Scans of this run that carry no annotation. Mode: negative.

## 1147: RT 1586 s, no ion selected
714.700 99
735.100 100
751.700 100
759.800 100
764.500 99
781.300 99
783.800 99
790.100 99
794.000 99
813.200 99
823.600 99
827.100 100
837.300 99
843.700 100
859.300 99
860.200 99
886.100 99
888.700 99
905.200 100
919.100 99

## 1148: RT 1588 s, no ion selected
700.700 99
710.000 99
713.700 99
722.600 100
726.500 99
730.100 99
739.200 99
756.000 99
768.700 99
791.600 99
802.000 99
805.700 99
827.700 99
835.200 99
851.800 100
861.100 99
867.300 99
890.300 100
910.800 100
913.300 99

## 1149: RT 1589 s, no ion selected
707.800 69
737.200 70
743.700 69
753.800 70
760.700 100
761.300 69
776.800 70
784.300 69
806.300 71
810.100 70
812.700 70
813.800 70
822.800 70
868.900 70
869.900 69
876.400 70
889.400 70
898.300 69
905.900 70
914.900 69

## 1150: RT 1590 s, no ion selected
709.400 99
726.300 99
739.900 99
742.700 99
761.800 100
768.400 100
778.500 100
784.900 100
786.000 99
801.700 99
837.400 99
851.500 100
865.800 99
889.900 100
893.700 99
897.400 100
900.000 99
906.500 99
910.400 99
912.800 100

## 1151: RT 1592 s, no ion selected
701.000 68
708.400 69
723.900 68
734.100 69
738.100 78
754.400 100
763.400 69
786.500 68
796.800 69
799.400 69
829.900 68
842.800 68
846.500 69
855.500 69
862.100 68
868.500 69
878.700 68
901.900 68
908.100 68
915.600 68

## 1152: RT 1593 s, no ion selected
709.100 57
729.600 58
732.100 57
738.600 57
742.500 57
761.500 57
770.600 57
771.900 57
788.600 57
791.100 57
792.200 57
801.500 57
834.500 57
837.000 57
859.300 100
870.200 57
876.500 57
883.000 57
899.600 57
900.700 57

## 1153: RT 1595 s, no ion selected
713.600 57
717.700 57
747.500 61
750.800 57
753.400 57
755.300 100
761.000 57
763.700 57
777.400 57
783.900 57
789.300 57
793.000 57
813.400 57
822.400 57
828.800 57
861.900 57
901.700 57
905.200 57
911.700 57
918.200 57

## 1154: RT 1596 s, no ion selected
722.000 77
728.500 78
746.000 77
751.500 78
759.000 78
774.400 78
775.500 78
788.500 78
791.100 77
801.400 77
805.000 77
820.400 78
830.800 78
847.400 77
863.800 78
883.100 78
893.300 77
906.000 77
913.600 77
915.200 100

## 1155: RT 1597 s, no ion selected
723.700 99
737.600 100
743.100 100
767.100 100
769.600 100
776.100 100
777.200 100
799.100 100
805.600 100
822.100 99
823.300 100
852.700 100
855.400 100
861.700 100
874.700 100
881.100 99
891.200 100
901.500 100
904.200 100
914.400 100

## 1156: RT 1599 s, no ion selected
722.700 99
725.400 99
729.200 99
738.000 99
742.000 100
761.100 100
784.300 100
790.700 99
791.800 99
804.600 100
834.000 99
859.700 99
863.600 100
867.300 99
876.300 99
882.800 99
889.200 99
909.800 99
913.400 99
918.800 99

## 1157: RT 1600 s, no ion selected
700.200 98
707.700 98
716.800 99
739.700 99
750.000 98
753.800 99
775.800 98
783.100 98
785.800 99
802.400 98
805.400 98
825.600 100
829.300 99
838.300 99
851.300 98
867.800 99
892.000 99
904.800 99
915.000 98
917.800 99

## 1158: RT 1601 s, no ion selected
731.300 73
737.800 73
745.300 73
755.400 73
761.900 73
770.900 73
773.800 100
800.400 73
804.200 73
806.700 73
816.900 73
853.900 73
862.900 73
883.400 73
886.000 73
889.800 73
898.800 73
900.000 73
902.700 73
915.400 74

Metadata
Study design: Human mammary epithelial stem-like cells were transfected to overexpress G6PD in the cytosol or on the peroxisomal membrane. Lipidomic profiles were compared to test whether peroxisomal membrane G6PD supports ether lipid synthesis.
Method: NL87 scan
Run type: medium control
Sample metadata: material: Epithelial cells
Title: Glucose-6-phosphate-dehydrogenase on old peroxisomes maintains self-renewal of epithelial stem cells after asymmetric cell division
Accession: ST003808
